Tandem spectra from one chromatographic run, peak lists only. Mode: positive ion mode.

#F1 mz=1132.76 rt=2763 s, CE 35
large, > 20 %	1101.43
small, ≤ 20 %	665.32 1043.41 1083.60 1102.44

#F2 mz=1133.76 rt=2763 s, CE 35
large, > 20 %	1101.42 1102.42
small, ≤ 20 %	1043.35

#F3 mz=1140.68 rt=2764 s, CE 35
large, > 20 %	1081.62 1082.69 1083.66 1121.69 1122.67
small, ≤ 20 %	879.53 1010.68 1011.68 1053.74 1054.71 1084.72 1112.69 1123.68

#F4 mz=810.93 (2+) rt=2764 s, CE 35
large, > 20 %	666.06 680.03 736.58 1164.65
small, ≤ 20 %	308.22 666.97 681.11 722.64 727.80 737.60 788.01 788.82 793.28 794.28 994.47 995.60 1065.51 1066.44 1165.68 1166.60 1221.62 1222.68

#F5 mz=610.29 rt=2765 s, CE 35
large, > 20 %	397.33 398.31 448.28 449.28 577.32
small, ≤ 20 %	174.23 192.21 195.07 236.12 365.30 366.25 368.16 395.33 396.44 399.30 434.33 436.27 437.31 450.31 578.35 591.38 592.38

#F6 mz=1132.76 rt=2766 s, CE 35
large, > 20 %	1101.42
small, ≤ 20 %	665.26 1043.53 1102.39

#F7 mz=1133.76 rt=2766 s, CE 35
large, > 20 %	1101.44 1102.47
small, ≤ 20 %	665.19 1043.59 1044.64

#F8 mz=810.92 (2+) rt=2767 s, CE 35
large, > 20 %	679.83 680.58 736.33 737.11 788.30 1164.56 1165.62
small, ≤ 20 %	666.01 666.93 722.38 723.03 727.78 738.10 789.06 792.79 793.61 994.62 1065.59 1066.74 1166.83 1221.65 1222.51

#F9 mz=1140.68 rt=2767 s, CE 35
large, > 20 %	1081.64 1082.63 1121.73
small, ≤ 20 %	1010.49 1053.64 1054.72 1083.69 1084.71 1122.66 1123.61 1124.60

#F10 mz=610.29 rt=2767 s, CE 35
large, > 20 %	397.30 398.33 448.24 449.27
small, ≤ 20 %	174.21 195.17 236.25 336.25 348.29 365.32 366.32 368.25 369.25 395.31 396.53 399.33 434.20 436.06 450.32 577.27 578.40 591.36

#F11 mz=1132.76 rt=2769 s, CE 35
large, > 20 %	1101.49
small, ≤ 20 %	665.37 892.62 1043.50 1100.89 1102.50

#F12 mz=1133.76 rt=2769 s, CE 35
large, > 20 %	1101.49 1102.47
small, ≤ 20 %	1043.48 1044.50

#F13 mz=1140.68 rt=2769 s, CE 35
large, > 20 %	1081.63 1082.67 1083.76 1121.64 1122.65
small, ≤ 20 %	1010.50 1011.59 1053.63 1084.75 1111.73 1112.71 1123.69 1124.66

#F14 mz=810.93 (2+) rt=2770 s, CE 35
large, > 20 %	679.86 680.55 736.66 737.55
small, ≤ 20 %	308.37 666.02 667.08 681.59 722.67 727.71 788.21 789.28 793.73 794.58 994.51 1065.51 1066.58 1164.68 1165.62 1166.49 1221.61 1222.74

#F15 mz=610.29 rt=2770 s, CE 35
large, > 20 %	397.32 398.32 448.27 449.29 577.36
small, ≤ 20 %	174.21 195.09 236.09 365.25 366.34 368.20 395.31 396.51 399.32 404.29 434.22 436.19 437.28 450.33 578.30 591.46 593.41

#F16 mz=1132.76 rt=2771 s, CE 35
large, > 20 %	1101.42
small, ≤ 20 %	665.31 1043.45 1102.52

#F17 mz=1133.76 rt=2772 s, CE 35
large, > 20 %	1101.46 1102.47
small, ≤ 20 %	1044.62

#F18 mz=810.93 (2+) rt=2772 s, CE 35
large, > 20 %	666.20 679.88 680.59 736.31 737.25 788.16 1164.58 1165.65
small, ≤ 20 %	308.25 722.37 723.21 727.72 780.24 789.14 792.74 793.61 994.62 1065.55 1066.51 1166.73 1221.53 1222.49

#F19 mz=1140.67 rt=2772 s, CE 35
large, > 20 %	1081.57 1082.65 1083.68 1121.58 1122.62
small, ≤ 20 %	1010.66 1011.68 1012.84 1053.72 1084.71 1112.03 1123.71 1124.81

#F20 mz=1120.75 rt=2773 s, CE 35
large, > 20 %	665.45 666.43 1044.46 1102.40
small, ≤ 20 %	648.62 860.33 879.66 892.45 893.42 964.58 994.66 1010.68 1043.51 1045.25 1074.41 1084.70 1085.90 1087.79 1088.74 1093.74 1094.78 1100.96

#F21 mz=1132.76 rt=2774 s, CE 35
large, > 20 %	1101.46
small, ≤ 20 %	665.48 892.53 1043.48 1102.50

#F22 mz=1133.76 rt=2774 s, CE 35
large, > 20 %	1101.45 1102.47
small, ≤ 20 %	1043.51

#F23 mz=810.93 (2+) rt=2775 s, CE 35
large, > 20 %	680.13 736.63 737.53 1164.59
small, ≤ 20 %	308.39 665.82 666.73 681.03 722.80 727.63 780.40 788.09 788.92 793.41 794.12 994.66 1065.56 1066.60 1165.65 1166.61 1221.68 1222.52

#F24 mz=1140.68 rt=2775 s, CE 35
large, > 20 %	1081.61 1082.62 1083.66 1121.69 1122.75
small, ≤ 20 %	914.54 982.82 1011.64 1053.74 1054.70 1084.70 1111.61 1112.79 1123.71 1124.83

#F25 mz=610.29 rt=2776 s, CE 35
large, > 20 %	397.34 398.35 448.28 449.25 577.32
small, ≤ 20 %	174.14 192.24 195.20 236.16 365.34 366.38 368.21 369.19 395.34 396.47 399.41 434.42 436.20 437.32 450.31 578.34 592.47

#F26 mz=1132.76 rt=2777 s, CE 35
large, > 20 %	1101.42
small, ≤ 20 %	665.21 1043.40 1102.36

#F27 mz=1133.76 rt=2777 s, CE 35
large, > 20 %	1101.46 1102.47
small, ≤ 20 %	665.36 1043.40 1044.49

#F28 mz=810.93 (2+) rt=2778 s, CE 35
large, > 20 %	666.06 680.05 736.61 737.59 1164.58
small, ≤ 20 %	667.22 680.97 722.46 723.15 728.15 787.83 788.54 789.40 793.62 794.50 994.42 1065.54 1066.67 1165.56 1221.62 1222.63 1223.69

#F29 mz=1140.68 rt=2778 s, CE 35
large, > 20 %	1081.71 1082.68 1083.66 1121.75
small, ≤ 20 %	1010.66 1011.68 1053.57 1054.58 1084.59 1111.82 1121.09 1122.70 1123.80 1124.75

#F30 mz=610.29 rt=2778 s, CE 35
large, > 20 %	397.29 398.34 448.25 449.23 577.38
small, ≤ 20 %	174.15 195.10 196.02 236.22 365.23 366.19 368.26 380.23 395.22 396.40 399.41 436.21 437.35 450.21 578.48 592.35 593.42

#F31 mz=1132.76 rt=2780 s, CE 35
large, > 20 %	1101.48
small, ≤ 20 %	665.30 1043.58 1083.57 1102.45

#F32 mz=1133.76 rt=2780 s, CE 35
large, > 20 %	1101.48 1102.49
small, ≤ 20 %	665.42 1043.53

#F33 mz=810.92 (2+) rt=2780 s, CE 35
large, > 20 %	680.09 736.37 737.13 788.18 1164.56
small, ≤ 20 %	665.80 666.52 681.10 715.15 722.39 723.15 728.58 738.19 788.95 793.25 793.96 994.56 1065.54 1066.59 1165.59 1221.67 1222.75

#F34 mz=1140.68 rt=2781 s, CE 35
large, > 20 %	1081.64 1082.64 1083.60 1121.61
small, ≤ 20 %	1010.47 1011.61 1053.69 1084.60 1111.70 1122.64 1123.63 1124.75

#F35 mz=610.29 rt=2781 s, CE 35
large, > 20 %	397.27 398.31 448.29 449.28 577.28
small, ≤ 20 %	195.16 236.29 365.23 366.30 368.37 380.35 395.35 396.59 399.38 413.43 436.23 437.22 450.36 578.33 591.36 592.39 593.25

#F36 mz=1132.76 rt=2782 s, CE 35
large, > 20 %	1101.49
small, ≤ 20 %	665.43 1043.38 1102.41

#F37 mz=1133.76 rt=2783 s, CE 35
large, > 20 %	1101.48 1102.48
small, ≤ 20 %	665.51 892.59 1043.40 1044.44

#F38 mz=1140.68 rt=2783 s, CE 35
large, > 20 %	1081.61 1082.66 1083.63 1121.70 1122.68
small, ≤ 20 %	1010.59 1011.62 1053.66 1054.68 1084.59 1111.70 1123.73 1124.66

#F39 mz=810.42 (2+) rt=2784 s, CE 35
large, > 20 %	680.08 736.65 737.64
small, ≤ 20 %	666.06 671.79 681.15 722.73 723.71 727.70 780.39 788.06 788.99 793.16 794.11 994.49 1065.50 1066.53 1164.57 1165.60 1166.57 1221.55 1222.64

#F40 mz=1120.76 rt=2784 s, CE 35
large, > 20 %	665.37 666.42 1044.49 1084.63 1102.47
small, ≤ 20 %	486.35 570.62 648.36 667.46 879.39 892.51 893.53 1015.66 1043.52 1045.62 1087.67 1089.38 1094.02 1094.76 1100.80 1101.49 1103.51

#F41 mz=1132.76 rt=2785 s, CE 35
large, > 20 %	1101.42
small, ≤ 20 %	665.28 892.35 1043.50 1083.66 1102.60

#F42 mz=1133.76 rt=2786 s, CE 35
large, > 20 %	1101.52 1102.53
small, ≤ 20 %	1043.52 1083.74

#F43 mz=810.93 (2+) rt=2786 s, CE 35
large, > 20 %	666.08 679.82 680.66 722.62 736.37 737.17 788.02 1164.55 1165.58
small, ≤ 20 %	439.27 555.34 666.92 723.71 728.00 779.90 789.19 793.61 995.60 1065.47 1066.50 1221.64 1222.71

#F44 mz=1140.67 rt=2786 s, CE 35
large, > 20 %	1081.64 1082.65 1083.66 1121.65 1122.72
small, ≤ 20 %	914.59 1010.56 1011.76 1053.61 1054.64 1055.61 1084.75 1111.75 1123.68 1124.71

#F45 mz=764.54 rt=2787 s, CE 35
large, > 20 %	567.47 585.59
small, ≤ 20 %	233.17 307.34 335.34 337.39 435.51 469.68 487.43 493.63 501.47 568.54 574.37 575.59 586.60 651.61 711.46 728.10

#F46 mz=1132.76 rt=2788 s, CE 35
large, > 20 %	1101.43
small, ≤ 20 %	665.05 1043.47 1102.57

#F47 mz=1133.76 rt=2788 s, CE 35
large, > 20 %	1101.43 1102.48
small, ≤ 20 %	1043.41 1044.51

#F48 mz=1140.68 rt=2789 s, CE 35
large, > 20 %	1081.65 1082.72 1083.69 1121.73 1122.71
small, ≤ 20 %	914.69 1010.65 1011.71 1053.64 1054.69 1080.99 1084.76 1111.65 1123.68 1124.74

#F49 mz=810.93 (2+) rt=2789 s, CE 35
large, > 20 %	679.83 680.62 736.60
small, ≤ 20 %	666.05 666.99 681.49 722.65 723.60 727.65 737.60 788.18 789.20 792.73 793.65 994.59 1065.52 1066.52 1164.48 1165.56 1166.58 1221.71 1222.71

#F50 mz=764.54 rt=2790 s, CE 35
large, > 20 %	585.52
small, ≤ 20 %	269.40 307.64 309.24 335.36 353.46 475.63 489.43 493.47 494.53 567.49 568.62 573.80 574.62 575.63 586.45 651.27 729.41

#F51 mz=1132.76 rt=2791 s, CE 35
large, > 20 %	1101.40
small, ≤ 20 %	1043.51 1102.51

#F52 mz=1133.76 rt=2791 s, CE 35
large, > 20 %	1101.47 1102.52
small, ≤ 20 %	665.36 1043.44

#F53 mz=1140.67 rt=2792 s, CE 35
large, > 20 %	1081.64 1082.61 1083.62 1121.65 1122.66
small, ≤ 20 %	914.49 1010.57 1053.78 1054.79 1084.58 1111.63 1123.67 1124.76

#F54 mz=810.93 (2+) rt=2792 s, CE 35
large, > 20 %	666.04 680.00 722.69 736.35 736.99 737.76 788.16 1164.50
small, ≤ 20 %	308.12 666.96 680.88 681.58 723.71 727.55 792.89 793.56 994.54 1065.50 1066.60 1165.50 1221.78 1222.64

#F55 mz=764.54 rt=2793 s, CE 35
large, > 20 %	585.54
small, ≤ 20 %	307.33 335.29 353.05 475.54 477.37 493.39 529.46 567.40 574.19 586.41

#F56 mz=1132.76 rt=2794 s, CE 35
large, > 20 %	1101.42
small, ≤ 20 %	665.31 1043.39 1102.58

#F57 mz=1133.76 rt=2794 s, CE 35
large, > 20 %	1101.50 1102.47
small, ≤ 20 %	1043.30 1044.49

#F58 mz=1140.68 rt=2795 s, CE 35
large, > 20 %	1081.63 1082.66 1121.67
small, ≤ 20 %	914.38 1010.57 1011.67 1053.58 1083.65 1084.68 1111.67 1122.70 1123.74

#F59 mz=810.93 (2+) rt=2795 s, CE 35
large, > 20 %	680.08 736.59 737.53
small, ≤ 20 %	308.19 666.07 680.97 722.33 723.14 738.47 780.14 787.93 788.75 793.55 994.56 1065.52 1066.55 1067.48 1164.49 1165.58 1166.63 1221.56 1222.64

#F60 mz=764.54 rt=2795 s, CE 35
large, > 20 %	585.48
small, ≤ 20 %	297.28 309.35 333.29 335.24 337.41 363.33 475.51 493.57 495.73 567.59 568.60 574.54 586.46 623.59 651.70 729.55

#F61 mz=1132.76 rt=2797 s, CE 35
large, > 20 %	1101.45
small, ≤ 20 %	665.46 1043.27 1083.57 1102.70

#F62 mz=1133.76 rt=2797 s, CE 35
large, > 20 %	1101.50 1102.48
small, ≤ 20 %	1043.52

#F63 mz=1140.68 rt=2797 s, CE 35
large, > 20 %	1081.67 1082.65 1083.66 1121.66 1122.65
small, ≤ 20 %	914.48 1010.69 1011.73 1053.54 1054.69 1081.02 1084.69 1111.65 1123.76 1124.77

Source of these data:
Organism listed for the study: Solanum melongena
Instrument: LTQ-FT (Thermo Fisher Scientific)
Sample: organism: Solanum melongena; tissue: fruit; cultivar: Senryounigou
Data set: Comparison of metabolites among eggplant fruit tissues
